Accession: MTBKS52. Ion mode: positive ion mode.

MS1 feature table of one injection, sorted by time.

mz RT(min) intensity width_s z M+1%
553.539 15.79 6.3e1 6 - -
605.571 15.79 5.8e1 6 - -
563.525 15.79 5.6e1 22 - -
686.655 15.79 5.2e1 3 - -
113.012 15.79 4.4e1 6 - -
492.451 15.79 3.9e1 4 - -
570.587 15.79 3.7e1 3 - -
615.550 15.79 3.7e1 6 - -
521.482 15.79 3.2e1 22 - -
705.699 15.79 3.0e1 4 - -
689.649 15.79 2.8e1 4 - -
471.323 15.79 2.4e1 4 - -
619.447 15.79 1.8e1 4 - -
577.545 15.80 6.0e1 3 - -
589.541 15.80 4.6e1 6 - -
506.468 15.80 4.3e1 3 1 52
485.349 15.80 4.1e1 6 - -
533.476 15.80 2.7e1 11 - -
504.440 15.80 2.6e1 12 - -
712.675 15.80 2.3e1 5 - -
726.685 15.80 1.9e1 4 - -
529.250 15.80 1.8e1 7 - -
306.893 15.80 1.6e1 7 - -
539.527 15.80 6.0e1 10 - -
551.534 15.80 5.8e1 7 - -
661.623 15.80 4.6e1 10 - -
654.596 15.80 4.2e1 4 - -
395.220 15.80 3.6e1 5 - -
145.955 15.80 3.5e1 14 - -
667.687 15.80 2.8e1 4 - -
101.012 15.80 2.4e1 6 - -
707.706 15.80 2.4e1 4 - -
301.142 15.80 1.2e1 10 - -
449.130 15.80 1.2e1 3 - -
593.571 15.81 6.6e1 25 - -
498.502 15.81 5.5e1 3 - -
663.644 15.81 4.0e1 12 - -
413.259 15.81 3.6e1 2 - -
143.960 15.82 6.8e1 11 - -
597.603 15.82 4.2e1 8 - -
